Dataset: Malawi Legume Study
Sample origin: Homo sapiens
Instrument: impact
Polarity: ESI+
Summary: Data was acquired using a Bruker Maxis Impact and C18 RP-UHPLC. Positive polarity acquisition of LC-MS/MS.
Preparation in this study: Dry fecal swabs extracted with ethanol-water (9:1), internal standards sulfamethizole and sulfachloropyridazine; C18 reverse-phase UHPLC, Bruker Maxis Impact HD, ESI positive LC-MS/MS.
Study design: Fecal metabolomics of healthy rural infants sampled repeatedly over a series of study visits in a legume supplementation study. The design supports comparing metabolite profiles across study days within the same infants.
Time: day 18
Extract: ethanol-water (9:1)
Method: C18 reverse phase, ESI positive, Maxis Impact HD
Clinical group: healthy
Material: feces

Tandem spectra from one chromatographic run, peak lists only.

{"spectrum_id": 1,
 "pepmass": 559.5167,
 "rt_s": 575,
 "mz": [559.5158, 226.9504, 90.9763, 158.9649, 184.8898, 284.9075, 511.1024, 557.3728, 242.1566, 353.1583, 80.9490, 352.8951, 285.7947, 289.1718, 294.9389, 515.3107, 557.5973, 320.8583, 556.3784, 255.0565, 299.2635, 368.9295],
 "RelativeIntensity": [999, 332, 327, 199, 150, 142, 109, 95, 87, 79, 76, 73, 71, 71, 71, 68, 68, 65, 65, 63, 60, 57]}

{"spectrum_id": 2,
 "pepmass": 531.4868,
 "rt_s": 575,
 "mz": [531.4852, 226.9517, 158.9643, 90.9753, 336.9257, 529.4086, 362.9319, 529.3702, 468.9507, 393.9588, 231.0655, 529.5483, 488.8197, 362.8740, 108.9896, 218.9233, 406.3319, 401.0018, 276.0777, 282.1730, 511.1015, 283.2618],
 "RelativeIntensity": [999, 433, 140, 127, 39, 37, 31, 28, 25, 21, 20, 20, 19, 17, 16, 15, 15, 15, 14, 14, 14, 13]}

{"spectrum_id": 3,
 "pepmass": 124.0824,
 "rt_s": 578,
 "mz": [83.0594, 74.9357],
 "RelativeIntensity": [999, 437]}

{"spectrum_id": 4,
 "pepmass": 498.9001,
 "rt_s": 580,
 "mz": [226.9506, 158.9657, 90.9765, 362.9219, 497.2843, 457.2843, 284.7940, 318.8714, 87.9782, 414.9787, 298.9668, 266.9866, 430.9249, 229.0555, 261.1606, 227.9621, 320.8665, 365.1414, 218.9221, 316.9638, 363.9561, 496.5729],
 "RelativeIntensity": [999, 394, 293, 172, 130, 103, 101, 81, 79, 74, 71, 69, 69, 66, 64, 59, 59, 57, 52, 52, 52, 52]}

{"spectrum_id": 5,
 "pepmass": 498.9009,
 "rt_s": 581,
 "mz": [226.9502, 158.9653, 90.9774, 362.9260, 252.8785, 268.9618, 320.8624, 226.9096, 227.9546, 175.0270, 309.1535, 226.9956, 497.3304, 135.0040, 165.1204, 365.0207, 379.1266, 377.0140, 95.0592, 496.8284, 296.9820, 107.9714],
 "RelativeIntensity": [999, 587, 553, 299, 157, 151, 141, 110, 110, 104, 104, 94, 88, 85, 82, 82, 82, 79, 75, 75, 66, 63]}

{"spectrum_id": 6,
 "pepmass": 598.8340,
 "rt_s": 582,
 "mz": [226.9525, 158.9659, 90.9769, 362.9288, 596.5935, 294.9364, 189.0899, 595.5815, 596.3742, 430.9168, 170.0444, 274.2297, 558.5235, 579.5908, 252.8690, 428.0042, 442.7516, 313.3281, 578.5800, 596.9512, 120.9881, 256.2706],
 "RelativeIntensity": [999, 411, 293, 196, 180, 125, 104, 104, 99, 97, 90, 78, 78, 73, 68, 68, 68, 64, 61, 59, 57, 57]}

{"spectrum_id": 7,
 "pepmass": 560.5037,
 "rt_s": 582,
 "mz": [560.5095, 226.9508, 158.9642, 90.9776, 557.4785, 385.8302, 397.0756, 168.9906, 177.1574, 411.9442, 421.2473, 493.2446, 488.7910, 202.8987, 282.2856, 519.2469, 557.4056, 175.1314, 216.9145, 274.8889, 287.0910, 417.2207],
 "RelativeIntensity": [999, 414, 187, 104, 73, 58, 56, 54, 51, 48, 48, 48, 46, 43, 43, 43, 43, 41, 41, 41, 41, 41]}

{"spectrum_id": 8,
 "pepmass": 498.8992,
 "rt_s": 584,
 "mz": [226.9506, 158.9646, 90.9767, 362.9270, 457.0192, 318.8564, 363.9322, 460.9813, 238.9582, 132.9585, 284.8283, 362.7766, 438.2632, 332.9753, 435.3214, 496.9934, 199.0173, 236.2382, 373.2356, 430.9147, 454.1904, 496.5822],
 "RelativeIntensity": [999, 380, 295, 80, 76, 70, 68, 66, 64, 60, 58, 56, 54, 52, 48, 48, 46, 46, 46, 46, 46, 44]}

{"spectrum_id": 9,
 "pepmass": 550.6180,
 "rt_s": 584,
 "mz": [298.3476, 529.4257, 226.9464, 298.3238, 216.9229, 310.1889, 264.1201, 505.1649, 416.9306, 316.9186, 346.9417, 416.9769, 528.9602, 271.1447, 315.1873, 482.7589, 507.0687, 297.3246, 281.2932, 411.1198, 428.2124, 547.3681],
 "RelativeIntensity": [999, 753, 356, 315, 301, 246, 219, 219, 212, 185, 185, 178, 178, 164, 164, 164, 164, 157, 150, 150, 150, 150]}

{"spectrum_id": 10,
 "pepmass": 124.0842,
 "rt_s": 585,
 "mz": [124.0871, 83.0602],
 "RelativeIntensity": [999, 37]}

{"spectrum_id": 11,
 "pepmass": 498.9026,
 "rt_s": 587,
 "mz": [226.9525, 158.9690, 90.9773, 294.9390, 430.9131, 184.8908, 154.9714, 362.9475, 361.1646, 129.9747, 353.1966, 226.9063, 327.2290, 497.2259, 252.8752, 256.1596, 364.8812, 82.9461, 495.8295, 377.1333, 267.1657, 165.0132],
 "RelativeIntensity": [999, 535, 465, 157, 148, 120, 84, 84, 78, 76, 73, 70, 67, 67, 64, 64, 64, 62, 62, 59, 53, 50]}

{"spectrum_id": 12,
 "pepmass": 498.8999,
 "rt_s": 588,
 "mz": [226.9534, 158.9653, 90.9760, 362.9273, 363.9265, 320.8672, 162.9965, 399.2521, 261.0372, 254.8843, 214.1225, 185.8926, 124.9379, 497.3127, 291.1216, 295.9417, 496.4219, 91.9795, 244.9700, 193.9915, 376.3178, 454.9715],
 "RelativeIntensity": [999, 367, 346, 330, 115, 96, 79, 69, 63, 61, 58, 56, 54, 52, 50, 50, 48, 46, 46, 44, 44, 44]}

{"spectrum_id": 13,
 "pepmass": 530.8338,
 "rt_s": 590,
 "mz": [226.9516, 158.9660, 90.9756, 296.9909, 190.9003, 256.9566, 217.0436, 464.0648, 406.8264, 158.8951, 158.9373, 229.0582, 466.9714],
 "RelativeIntensity": [999, 242, 148, 49, 45, 39, 36, 36, 34, 33, 33, 33, 32]}

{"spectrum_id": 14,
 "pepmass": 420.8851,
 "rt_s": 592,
 "mz": [226.9506, 216.9230, 90.9752, 158.9664, 419.2909, 82.9437, 80.9485, 321.1453, 354.9900, 294.9443, 218.9166, 148.9691, 336.9516, 109.1035, 337.8585, 183.0169, 322.1346, 219.0623, 217.9251, 350.9700, 114.0448, 120.9907],
 "RelativeIntensity": [999, 525, 325, 316, 304, 254, 204, 171, 171, 154, 150, 142, 125, 121, 117, 112, 112, 108, 100, 100, 92, 92]}

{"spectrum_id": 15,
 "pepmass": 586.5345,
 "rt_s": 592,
 "mz": [226.9520, 216.9233, 158.9627, 146.9112, 471.3835, 352.8967, 365.2979, 416.9413, 566.5498, 431.9984, 549.7241, 108.9928, 195.9666, 421.8813, 566.5923, 80.9479, 548.5488, 582.8727, 374.9660, 380.9649, 516.9224, 583.8828],
 "RelativeIntensity": [999, 751, 357, 255, 255, 233, 233, 233, 226, 204, 204, 190, 190, 190, 182, 175, 175, 175, 168, 168, 168, 168]}

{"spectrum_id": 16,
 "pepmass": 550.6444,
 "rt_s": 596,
 "mz": [298.3400, 216.9278, 90.9790, 243.9447, 226.9476, 158.9635, 294.9386, 246.9885, 248.9886, 311.0094, 530.3375, 90.9626, 296.3314, 226.8085, 153.0102, 311.1315, 181.0592, 200.9538, 247.0611, 548.9691, 300.3544, 480.2027],
 "RelativeIntensity": [999, 784, 656, 607, 578, 519, 343, 323, 313, 313, 313, 304, 304, 284, 274, 274, 265, 265, 255, 255, 245, 245]}

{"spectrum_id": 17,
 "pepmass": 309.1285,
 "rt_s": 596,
 "mz": [309.1317, 90.9708, 158.9665, 307.2551, 280.0619, 241.1090, 307.0543, 266.0661, 307.0956],
 "RelativeIntensity": [999, 106, 90, 84, 81, 79, 65, 54, 54]}

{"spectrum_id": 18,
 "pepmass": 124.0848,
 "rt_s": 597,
 "mz": [124.0877, 83.0602, 89.9161, 95.0886, 84.0451],
 "RelativeIntensity": [999, 31, 19, 9, 9]}

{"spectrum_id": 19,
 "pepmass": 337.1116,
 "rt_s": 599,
 "mz": [250.0714, 135.0053, 133.9932, 90.9768, 132.9869, 252.8703, 290.9754, 296.9695, 223.0078, 294.9749, 276.9532, 330.7346, 266.9817, 268.9563, 269.1343, 269.0357],
 "RelativeIntensity": [999, 886, 795, 727, 704, 613, 523, 523, 500, 500, 477, 454, 432, 432, 432, 409]}

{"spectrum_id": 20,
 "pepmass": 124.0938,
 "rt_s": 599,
 "mz": [107.0586, 83.0627, 81.0395, 116.9678],
 "RelativeIntensity": [999, 892, 856, 678]}

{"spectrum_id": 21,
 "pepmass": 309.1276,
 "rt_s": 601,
 "mz": [90.9751, 282.8201, 91.9775, 307.0770, 307.1628, 170.0861, 270.0224, 263.0121, 226.9528, 244.9789, 83.0871, 147.9453, 184.8937, 303.0367, 133.0663, 137.0557, 172.9842],
 "RelativeIntensity": [999, 467, 402, 380, 348, 326, 304, 282, 261, 261, 239, 195, 195, 195, 185, 185, 185]}

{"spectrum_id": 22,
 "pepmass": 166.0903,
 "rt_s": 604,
 "mz": [124.0870, 148.0897, 125.0814, 149.0780, 83.0573, 96.9206, 125.1021],
 "RelativeIntensity": [999, 164, 138, 85, 72, 69, 53]}

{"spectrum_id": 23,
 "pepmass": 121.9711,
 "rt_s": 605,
 "mz": [103.9531],
 "RelativeIntensity": [999]}

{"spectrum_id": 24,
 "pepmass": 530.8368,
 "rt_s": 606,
 "mz": [226.9512, 158.9636, 90.9775, 227.9560, 362.9347, 294.9337, 530.8301, 396.9787, 465.0297, 326.9460, 218.9227, 226.9145, 183.1086, 189.0093, 326.1030, 188.0321, 158.8762, 325.0477, 295.0224, 465.2352, 161.0394, 163.1035],
 "RelativeIntensity": [999, 337, 171, 109, 78, 61, 58, 57, 48, 45, 42, 42, 39, 39, 39, 36, 35, 35, 34, 34, 32, 31]}

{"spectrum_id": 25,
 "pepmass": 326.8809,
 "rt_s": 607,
 "mz": [90.9769, 158.9654, 190.9690, 190.9050, 120.9885, 160.9674, 244.0241, 260.9533, 203.0485, 212.8740, 199.8866, 105.0066, 108.9857],
 "RelativeIntensity": [999, 759, 104, 79, 71, 48, 41, 37, 36, 33, 32, 31, 31]}

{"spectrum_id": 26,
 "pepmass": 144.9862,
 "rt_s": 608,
 "mz": [121.9664, 144.9824, 131.9616],
 "RelativeIntensity": [999, 228, 103]}

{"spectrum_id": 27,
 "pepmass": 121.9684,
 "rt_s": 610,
 "mz": [121.9664, 122.0956, 121.0737, 122.0696, 120.9645, 122.0559],
 "RelativeIntensity": [999, 435, 81, 79, 50, 42]}

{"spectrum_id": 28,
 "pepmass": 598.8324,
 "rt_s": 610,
 "mz": [226.9532, 158.9653, 362.9323, 294.9376, 90.9727, 432.9709, 227.9518, 460.8637, 362.8681, 596.5989, 597.1058, 258.9031, 393.0556, 364.2759, 226.9954, 504.9590, 312.3246, 408.9455, 582.1769, 368.9534, 559.0254, 255.0734],
 "RelativeIntensity": [999, 301, 108, 105, 104, 56, 55, 49, 48, 47, 47, 45, 45, 44, 43, 43, 41, 40, 40, 39, 37, 36]}

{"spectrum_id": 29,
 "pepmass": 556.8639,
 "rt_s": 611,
 "mz": [226.9533, 90.9772, 216.9258, 256.9586, 420.8850, 351.0847, 362.9521, 518.5483, 554.5732, 120.9964, 299.3643, 486.9475, 184.9848, 516.9850, 554.8740, 261.0500, 399.2181, 536.5420, 419.0009, 352.8244, 239.1117, 266.2947],
 "RelativeIntensity": [999, 474, 422, 333, 326, 296, 274, 252, 252, 244, 244, 222, 215, 215, 215, 207, 207, 207, 200, 192, 185, 185]}

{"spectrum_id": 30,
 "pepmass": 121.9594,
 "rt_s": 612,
 "mz": [80.9374],
 "RelativeIntensity": [999]}
